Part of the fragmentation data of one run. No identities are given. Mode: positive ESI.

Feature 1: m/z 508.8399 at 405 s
89.0602 12
133.0851 14
177.1131 6
211.2061 6
255.2316 100
256.2373 21
500.3255 8
500.8257 7
507.2925 12
508.8396 8

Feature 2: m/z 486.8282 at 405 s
87.0428 5
89.0599 8
133.0845 14
211.2126 10
221.1372 6
233.2251 7
254.1418 9
255.2322 100
256.2353 17
485.3058 30

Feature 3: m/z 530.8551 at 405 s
89.0601 18
133.0877 9
177.1106 10
188.1073 9
255.2329 100
256.2334 28
522.8516 8
529.2991 13
529.3310 20
530.8486 10

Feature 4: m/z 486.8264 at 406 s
89.0596 9
133.0854 5
188.1005 4
199.1206 3
211.2016 5
255.2314 100
256.2356 14
377.2228 3
478.3219 5
485.3091 9

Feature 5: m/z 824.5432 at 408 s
255.2306 3
256.2360 3
257.2384 2
595.3305 3
820.5828 2
824.5436 100

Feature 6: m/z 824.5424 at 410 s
133.0879 1
255.2314 3
256.2357 3
257.2392 2
595.3258 2
820.5951 3
821.5917 1
824.5428 100

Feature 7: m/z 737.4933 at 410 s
735.4874 100
737.4930 11

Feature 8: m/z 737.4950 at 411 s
735.4872 100
737.4938 10

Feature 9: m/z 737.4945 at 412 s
735.4877 100
737.4946 11

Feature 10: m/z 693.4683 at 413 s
691.4612 100
693.4672 10

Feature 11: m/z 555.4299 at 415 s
89.0608 3
133.0856 3
255.2322 100
256.2357 20
537.4005 16
538.4039 5
555.4316 7

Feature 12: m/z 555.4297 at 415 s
89.0602 2
133.0859 4
255.2322 100
256.2351 18
537.4004 23
538.4042 7
555.4297 11

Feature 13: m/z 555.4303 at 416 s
89.0598 2
133.0857 3
255.2321 100
256.2355 15
257.2374 2
537.3996 16
538.4042 6
555.4283 8

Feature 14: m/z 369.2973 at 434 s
97.0946 9
145.1039 10
193.1592 10
209.0191 6
275.2228 6
291.2484 8
352.9673 9
367.1743 11
369.2947 100

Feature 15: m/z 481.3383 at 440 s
89.0579 20
133.0858 16
177.1132 16
263.1153 6
283.1956 9
283.2649 100
284.2667 42
341.2408 7
479.2886 10
479.3392 21

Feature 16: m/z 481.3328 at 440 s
89.0602 10
133.0849 12
155.1011 4
177.1128 12
221.1370 3
239.2332 7
283.2640 100
284.2654 15
285.2666 5
479.3337 5

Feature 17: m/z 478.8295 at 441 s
83.0887 3
89.0596 5
133.0869 16
177.1072 9
221.1381 5
239.2379 8
269.2506 3
283.2631 100
284.2672 24
377.2202 4

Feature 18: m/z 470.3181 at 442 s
89.0619 8
95.0819 7
123.1133 9
177.1126 9
186.8523 7
239.2406 11
283.2634 100
284.2634 29
467.2627 7
470.3226 10

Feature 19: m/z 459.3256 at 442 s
89.0601 20
90.0640 4
133.0855 27
146.0919 5
177.1127 12
221.1382 7
283.2643 100
284.2719 7
318.1939 4
457.3536 10

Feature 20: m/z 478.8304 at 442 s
85.1023 12
89.0614 13
95.0854 7
133.0850 16
173.0817 6
239.2361 13
283.2224 6
283.2634 100
284.2719 22
285.2670 7

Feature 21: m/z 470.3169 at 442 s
89.0592 9
95.0880 7
133.0857 7
177.1135 6
239.2410 4
283.2645 100
284.2721 10
466.0228 4
467.5305 5
470.3182 11

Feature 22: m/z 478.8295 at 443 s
80.0553 6
95.0891 9
133.0840 20
144.0730 6
177.1130 11
276.1529 8
283.2636 100
284.2677 28
416.3226 5
470.8295 6

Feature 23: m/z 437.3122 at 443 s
85.1045 8
89.0591 27
98.9838 34
109.1023 7
133.0857 41
177.1082 11
283.2646 100
284.2661 26
309.1977 9
434.2799 8

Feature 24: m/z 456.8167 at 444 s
81.0744 15
97.1066 13
133.0900 56
137.1301 21
171.1362 19
175.1472 14
221.1351 14
239.2391 21
283.2660 100
284.2577 32

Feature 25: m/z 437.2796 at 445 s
87.0477 7
89.0584 28
98.9849 28
133.0877 18
177.1170 16
283.2657 66
284.2625 8
353.2218 10
435.2769 15
437.2807 100

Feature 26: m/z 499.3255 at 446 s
133.0851 4
166.0893 3
177.1176 3
261.2595 2
262.2691 3
283.2676 6
325.3083 3
496.3115 3
497.3568 3
499.3249 100

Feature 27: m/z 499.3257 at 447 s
117.0879 3
203.1216 3
232.1327 3
255.2402 4
262.2724 4
307.7430 3
309.2782 3
496.5771 4
497.3414 4
499.3254 100

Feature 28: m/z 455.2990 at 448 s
83.0854 8
161.1348 9
182.9613 8
188.0708 12
218.0287 8
227.0890 7
273.2723 10
453.2914 12
453.3264 12
455.3006 100

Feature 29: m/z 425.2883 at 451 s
99.0812 2
109.1012 2
181.0753 2
272.1346 2
283.2658 2
327.2298 2
368.3146 2
379.3044 2
409.3357 2
425.2897 100

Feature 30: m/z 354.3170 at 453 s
75.0261 10
89.0565 10
313.2512 8
313.2937 12
331.3012 100
332.2943 10
332.3249 9
335.3102 10
339.3266 9
354.3204 39

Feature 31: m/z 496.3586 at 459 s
98.9846 3
133.0848 7
144.0826 4
177.1068 4
283.2635 100
284.2638 12
477.3737 12
494.3933 10
494.5154 5
494.5671 43

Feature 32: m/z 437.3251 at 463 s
81.0705 3
91.0571 4
93.0676 4
98.9854 70
116.9936 11
133.0837 5
221.1388 5
267.1794 6
435.3039 6
437.3228 100

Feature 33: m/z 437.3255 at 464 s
85.1049 3
98.9843 37
116.9932 5
182.9574 3
234.1571 3
260.1795 3
379.2064 3
435.1812 3
435.2732 3
437.3239 100

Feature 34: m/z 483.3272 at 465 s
87.0502 5
89.0616 3
117.0978 3
193.1241 3
255.2330 3
293.9713 3
480.5669 4
481.3501 100
481.5555 3
483.3250 18

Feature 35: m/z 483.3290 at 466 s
85.0292 7
155.0688 8
227.1198 8
240.2318 10
283.2650 8
480.5607 11
481.3493 100
481.4677 8
481.5484 13
483.3253 83

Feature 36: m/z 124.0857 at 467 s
83.0584 7
107.0834 5
124.0871 100

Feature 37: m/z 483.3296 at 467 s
95.0887 6
124.1127 5
149.1367 4
246.0677 5
311.2928 5
351.2141 8
480.2267 5
481.2525 9
481.3523 100
483.3290 79

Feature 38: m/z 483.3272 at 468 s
87.0452 22
117.0912 10
195.1260 9
263.2299 9
463.3874 8
476.8361 8
480.5481 18
481.2638 13
481.3495 100
483.3301 54

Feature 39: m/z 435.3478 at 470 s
98.9835 100
100.9872 11
113.1289 15
116.9934 21
147.0999 10
197.9746 10
200.1727 16
285.2447 13
297.2154 12
418.3769 11

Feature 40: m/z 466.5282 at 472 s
161.1408 8
183.2107 10
207.1377 9
225.0427 8
271.2710 9
289.2798 8
423.3287 10
464.2951 15
464.3341 11
466.5308 100

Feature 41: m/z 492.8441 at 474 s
81.0686 3
89.0593 21
95.0852 4
133.0868 20
171.1396 6
177.1130 14
267.2654 5
309.2682 4
311.2950 100
312.2990 15

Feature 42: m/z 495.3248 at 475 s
89.0596 9
133.0857 9
177.1132 6
186.1262 2
221.1373 3
267.2696 3
311.2937 50
312.2978 12
313.3005 2
495.3231 100

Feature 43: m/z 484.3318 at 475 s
111.1187 7
121.0992 5
133.0831 5
166.0873 6
227.2016 6
267.2703 7
311.2971 100
312.2985 29
481.3470 5
482.3517 5

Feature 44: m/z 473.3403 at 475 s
89.0603 18
131.0728 7
133.0854 29
171.1394 9
177.1151 14
221.1421 7
311.2948 100
312.2979 35
470.3535 8
471.3394 14

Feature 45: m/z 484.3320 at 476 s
83.0854 7
166.0886 12
177.1136 7
188.1041 10
267.2647 11
311.2490 6
311.2937 100
312.2954 27
313.3017 9
481.3422 9

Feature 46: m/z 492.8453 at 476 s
81.0729 6
85.1013 7
89.0611 17
102.0670 5
124.0819 4
133.0843 8
175.0938 5
188.1042 6
311.2954 100
312.2989 20

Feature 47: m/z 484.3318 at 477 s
81.0731 5
99.1200 4
115.1113 4
133.0911 6
144.0759 4
309.2932 4
311.2950 100
312.3027 10
332.1490 4
481.3604 4

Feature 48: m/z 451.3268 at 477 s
89.0597 50
133.0855 40
155.1003 20
171.1432 15
177.1137 37
227.2030 18
311.2964 100
312.2948 50
313.3003 11
448.7969 10

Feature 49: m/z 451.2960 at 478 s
89.0589 15
98.9833 8
133.0857 19
171.1360 11
177.1149 23
221.1417 11
227.2148 13
267.2677 9
311.2961 100
451.2951 69

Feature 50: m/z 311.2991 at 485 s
95.0809 42
109.0999 49
137.0970 34
162.9094 32
176.1369 30
184.1674 32
270.2797 100
309.1633 29
309.2216 39

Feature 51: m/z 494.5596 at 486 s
91.0780 3
121.0982 4
157.1240 3
191.0864 4
228.2011 4
283.2657 3
311.2938 30
312.3042 4
492.5472 7
494.5659 100

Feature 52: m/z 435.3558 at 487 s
98.9843 100
116.9965 11
179.0023 6
209.1439 5
230.0021 6
248.1215 5
267.1685 7
283.0779 4
283.2774 6
331.1052 6

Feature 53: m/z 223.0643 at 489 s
118.0421 39
134.0350 42
149.1370 80
155.9806 39
179.0646 47
200.9711 60
205.1887 37
206.2024 46
207.0321 67
223.0673 100

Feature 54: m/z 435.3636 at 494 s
98.9849 100
116.9938 12
152.0405 6
194.9911 7
198.0061 6
199.1709 6
311.2871 17
312.2985 15
417.3860 7
433.2930 13

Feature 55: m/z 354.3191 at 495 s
75.0254 15
77.0071 21
95.0194 14
123.1170 17
313.2880 17
314.3002 19
331.3025 100
332.3058 33
333.2926 14
354.3170 68

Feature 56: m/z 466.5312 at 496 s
97.1031 100
110.1071 92
133.0838 81
165.1633 87
209.1240 70
317.9859 57
326.3282 89
347.2150 92
407.2349 73
462.2560 87

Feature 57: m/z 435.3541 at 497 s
98.9842 100
116.9943 7
178.9954 5
197.0132 5
198.9903 8
212.9867 5
219.1007 5
228.9998 5
312.2966 5
433.2940 13

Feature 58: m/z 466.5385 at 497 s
99.0805 10
123.0368 7
177.1228 6
178.1170 7
201.1652 6
209.0083 6
341.2897 6
372.1035 6
384.7654 10
466.5343 100

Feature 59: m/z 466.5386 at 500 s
109.1013 4
199.1465 6
226.0479 4
227.2046 4
331.1726 4
360.1349 4
367.7144 4
419.4034 4
464.2881 6
466.5376 100

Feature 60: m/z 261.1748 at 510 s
231.0299 100

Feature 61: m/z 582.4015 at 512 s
81.0334 20
117.0935 16
173.1536 18
231.2025 13
250.1855 11
301.2249 12
311.2907 11
580.0525 11
580.5137 11
582.3996 100

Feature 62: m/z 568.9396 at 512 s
115.1120 100
117.0956 42
175.1441 23
185.1333 68
203.1683 22
243.1824 28
279.6941 29
282.2719 32
299.3188 23
310.3122 65

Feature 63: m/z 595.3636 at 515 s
87.0393 26
99.0811 17
117.0902 19
203.1296 20
227.1992 100
310.3087 98
311.3130 25
592.9808 19
593.5939 37
595.3720 34

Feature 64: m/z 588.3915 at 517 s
183.1775 9
199.1674 8
227.2000 100
228.2064 34
279.6990 8
525.5360 8
585.9181 11
586.0443 14
586.4423 9
588.3893 69

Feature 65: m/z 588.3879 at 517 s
199.1707 10
227.2025 94
228.2014 8
255.2232 7
311.2994 6
585.4165 8
585.9086 21
586.0585 7
586.4106 18
588.3892 100

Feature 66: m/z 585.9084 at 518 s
87.0422 12
177.1104 9
222.1423 9
227.1978 100
228.2040 14
558.0192 10
582.3980 12
582.8983 15
583.4120 9
585.9155 9

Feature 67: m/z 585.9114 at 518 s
227.2023 100
228.2029 19
229.2073 7
301.2015 8
442.8379 6
567.7183 8
582.8641 13
582.9150 6
583.4231 9
585.9069 36

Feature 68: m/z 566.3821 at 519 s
227.2018 100
228.2042 16
282.2851 26
299.3061 17
310.3100 32
311.3294 9
327.3395 19
355.0680 9
563.5174 9
564.3798 9

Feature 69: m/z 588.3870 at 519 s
99.0800 10
104.0084 5
173.1532 7
177.1193 7
227.2004 46
283.2653 7
366.2661 5
477.2114 6
586.4042 8
588.3856 100

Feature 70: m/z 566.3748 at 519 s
175.0953 9
227.2006 79
228.2040 11
282.2763 26
309.3315 7
327.3386 8
396.8367 6
563.3726 9
563.9075 8
566.3760 100

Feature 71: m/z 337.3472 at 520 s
85.0813 24
85.0995 21
97.1070 30
100.0773 20
136.1004 21
170.1555 22
209.0646 22
237.8739 23
276.1089 19
337.3493 100

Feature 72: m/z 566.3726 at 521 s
157.1262 4
199.1690 4
227.1994 33
228.2043 4
282.2797 10
310.3129 7
327.3340 4
563.9052 10
564.4023 8
566.3728 100

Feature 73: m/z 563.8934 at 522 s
227.1966 100
282.2770 33
283.2712 38
299.2943 26
310.3098 82
372.1913 22
464.3013 22
560.4207 20
561.3326 59
563.8898 45

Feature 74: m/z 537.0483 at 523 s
117.0586 12
175.1312 22
215.1437 28
227.2049 14
228.2051 16
282.2828 100
283.2882 32
297.1607 15
299.3149 25
359.8250 13

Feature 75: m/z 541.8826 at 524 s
95.0865 84
145.0864 80
160.0773 80
215.1459 56
227.1970 100
496.5040 59
525.7258 58
538.5753 56
539.3770 70
539.5344 80

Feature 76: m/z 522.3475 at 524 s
124.0848 25
133.0883 24
166.0561 17
183.1727 49
190.9034 28
227.1996 100
228.2078 18
519.8093 21
520.3287 20
522.3430 78

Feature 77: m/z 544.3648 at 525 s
77.0417 12
117.0945 15
168.0604 14
185.0473 15
227.2003 34
345.2303 14
528.1635 12
541.3114 12
542.3903 19
544.3663 100

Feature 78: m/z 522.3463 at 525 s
95.0863 22
183.1728 25
199.1750 28
208.9129 27
227.1989 92
383.0138 26
507.4161 24
519.8588 24
520.5621 26
522.3501 100

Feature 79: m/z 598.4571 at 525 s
81.0331 53
115.1117 32
173.1534 100
175.1294 88
185.1330 93
214.1557 81
227.2018 31
243.1739 31
272.1960 34
289.2341 30

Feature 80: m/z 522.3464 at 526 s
162.9054 25
183.1733 20
188.9089 26
190.9035 33
222.1068 23
223.0727 22
227.2078 30
270.3241 26
520.7269 23
522.3542 100

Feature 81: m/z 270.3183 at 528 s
97.1025 7
142.0831 4
151.1510 4
152.0877 4
250.0195 6
251.2320 3
252.1704 5
268.3385 7
270.3161 100

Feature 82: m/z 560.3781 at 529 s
91.0636 85
124.0843 100
163.1504 74
192.7960 65
242.1587 98
247.1794 74
346.7899 87
489.4015 83
546.5767 67
557.3669 98

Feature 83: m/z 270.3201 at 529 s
91.0558 81
139.0695 87
141.1311 87
167.0363 73
203.0278 100
227.1983 92

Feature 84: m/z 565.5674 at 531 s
281.2978 11
282.2814 100
283.2827 14
299.3074 12
309.3221 14
310.3113 74
311.3172 26
327.3346 18
563.3784 10
565.5707 86

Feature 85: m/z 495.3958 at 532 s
87.0400 9
98.9845 100
157.1249 11
171.1373 9
223.1311 8
267.1676 17
270.3138 14
435.3621 21
436.8623 11
445.4502 8

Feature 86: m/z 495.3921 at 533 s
87.0446 16
98.9842 100
116.9938 8
151.1094 6
267.1689 38
270.3215 7
435.3623 30
453.3379 7
493.2434 9
493.5702 7

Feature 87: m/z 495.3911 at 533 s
98.9838 100
267.1673 17
283.1877 5
324.1503 9
330.1974 6
334.0516 5
435.3653 5
436.3577 9
457.3456 8
475.0450 5

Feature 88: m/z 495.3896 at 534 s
98.9835 100
116.9949 8
227.2429 6
229.0553 7
267.1704 14
296.0301 9
433.0157 7
435.3583 19
457.3475 13
493.2267 9

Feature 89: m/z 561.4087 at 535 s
281.2922 11
282.2789 100
283.2795 12
299.3052 26
309.3271 23
310.3123 95
311.2991 9
327.3346 15
559.3823 54
559.5059 6

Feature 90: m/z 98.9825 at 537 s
98.9847 100
99.0546 12

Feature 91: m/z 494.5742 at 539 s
98.9841 26
134.1067 1
242.2852 2
267.1706 4
267.2041 1
435.3602 6
436.3593 2
453.3354 1
457.3422 3
494.5670 100

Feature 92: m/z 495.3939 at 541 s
98.9841 100
100.0518 3
117.0928 3
267.1753 19
268.1787 5
384.6501 3
435.3620 16
457.3420 6
475.3000 3
493.2274 4

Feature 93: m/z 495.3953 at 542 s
98.9839 100
116.9952 23
137.0076 5
199.1702 5
267.1683 28
344.8750 7
435.3632 21
448.1066 5
457.3479 17
493.5457 11

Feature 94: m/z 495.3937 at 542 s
98.9843 100
116.9940 5
242.2662 5
267.1700 19
270.3109 7
435.3634 17
436.3659 5
453.3288 4
457.3368 17
493.2175 5

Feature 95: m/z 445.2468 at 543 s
98.9858 15
107.9663 17
139.0091 11
149.1395 13
162.0496 12
279.3072 10
290.2040 14
397.2883 12
399.2259 15
443.3350 100

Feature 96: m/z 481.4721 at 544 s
83.0182 18
87.0398 21
226.2148 21
227.2168 41
243.2424 19
282.2768 23
299.2989 18
479.2769 16
479.3271 29
481.4757 100

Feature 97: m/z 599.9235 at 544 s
87.0453 100
117.0929 24
171.1380 40
194.9955 21
227.1983 65
255.2295 42
256.2482 21
453.2161 21
591.4222 23
599.9150 54

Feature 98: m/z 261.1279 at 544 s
175.0645 15
177.0916 9
241.8638 7
261.1302 100

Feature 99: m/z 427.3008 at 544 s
80.0537 14
151.1467 10
155.0658 9
163.1130 10
165.0896 10
206.0278 9
213.1267 9
227.0723 8
425.2815 11
427.3069 100

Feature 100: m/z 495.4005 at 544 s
87.0428 6
98.9838 100
116.9948 11
190.9027 5
243.2925 6
267.1699 19
435.3667 18
436.3645 9
457.3347 5
457.3613 6

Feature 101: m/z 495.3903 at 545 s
80.9724 9
98.9846 100
116.9971 7
123.1235 4
267.1731 15
435.2877 4
435.3568 18
439.2468 6
457.3448 9
492.5421 4

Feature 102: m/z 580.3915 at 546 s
81.0335 13
115.0765 12
117.0937 14
175.1349 10
186.1341 10
215.1421 18
227.2005 21
255.2340 11
297.2895 10
580.3888 100

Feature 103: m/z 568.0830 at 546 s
281.2936 14
282.2795 92
283.2859 8
299.3044 14
309.3245 20
310.3102 100
311.3147 22
327.3372 14
565.5670 76
566.5722 26

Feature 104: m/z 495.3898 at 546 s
98.9838 100
117.0027 5
267.1744 24
341.0529 7
435.3537 18
436.3709 8
457.3402 7
492.5303 5
493.2197 9
493.5455 6

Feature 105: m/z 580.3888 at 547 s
81.0309 5
89.0469 5
117.0895 11
186.1261 7
227.1999 4
255.2311 8
273.1873 7
283.2812 5
324.2953 5
580.3922 100

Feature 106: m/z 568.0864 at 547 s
281.2959 24
282.2790 100
283.2828 24
299.3055 20
309.3267 20
310.3097 89
311.3127 22
327.3360 14
565.5662 92
566.5707 41

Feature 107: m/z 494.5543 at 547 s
85.1036 5
87.0462 5
98.9841 100
187.1436 4
242.2832 5
267.1698 21
434.2708 6
434.2994 4
435.3557 17
436.3579 13

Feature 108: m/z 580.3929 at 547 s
81.0289 11
117.0921 17
227.2002 7
233.1757 11
255.2338 12
267.1841 8
282.2845 9
535.5300 8
577.9116 8
580.3868 100

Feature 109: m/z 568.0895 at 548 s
281.2949 17
282.2791 100
283.2829 24
299.3051 16
309.3256 12
310.3110 94
311.3140 23
327.3382 13
565.5674 74
566.5694 37

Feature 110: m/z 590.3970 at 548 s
81.0299 9
158.1176 8
186.0003 10
208.0999 10
310.3137 28
587.3179 11
587.3759 11
587.5471 100
588.5528 65
590.3980 25

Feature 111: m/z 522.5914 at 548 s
157.1247 40
190.8993 100
191.9065 65
207.1238 41
221.0930 34
226.0316 39
227.2075 31
302.0688 47
306.8404 30
444.2691 30

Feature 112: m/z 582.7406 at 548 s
81.0327 26
117.0905 42
175.1307 12
186.1254 20
215.1461 13
326.2649 11
487.3277 13
580.3915 100
580.5588 18
580.8927 55

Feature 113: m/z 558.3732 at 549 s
87.0451 22
117.0905 24
124.0864 100
125.0969 16
208.9064 20
210.2245 14
443.2567 17
555.4141 17
556.3669 22
558.3688 87

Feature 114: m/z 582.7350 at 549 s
117.0900 36
175.1303 13
247.8071 12
273.1866 16
302.2147 14
324.2977 24
579.5523 14
580.3914 100
580.5539 16
580.8846 47

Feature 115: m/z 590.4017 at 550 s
117.0898 15
247.8300 7
273.1804 7
310.3121 21
334.2440 8
587.4545 8
587.5494 100
587.6091 8
588.5607 35
590.4014 59

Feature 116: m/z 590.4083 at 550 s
99.0847 11
244.1710 9
291.2195 11
310.3106 21
352.2593 13
568.8867 12
587.4154 19
587.5498 100
588.5460 51
590.4015 29

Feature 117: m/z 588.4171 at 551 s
153.0523 100
157.1069 74
186.1256 87
286.3492 76
371.2357 78
457.3401 80
558.0109 80
585.4130 89
586.0483 89
586.4363 87

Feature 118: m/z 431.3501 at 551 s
85.1038 5
90.9784 6
98.9848 100
119.0883 4
165.0862 7
167.0705 14
193.0854 6
429.2915 13
429.3755 10
431.3544 52

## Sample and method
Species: Homo sapiens
Acquired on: maXis
Study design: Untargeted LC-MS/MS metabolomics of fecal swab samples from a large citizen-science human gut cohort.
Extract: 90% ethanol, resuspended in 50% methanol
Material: feces
Title: AmericanGut3K dataset
MassIVE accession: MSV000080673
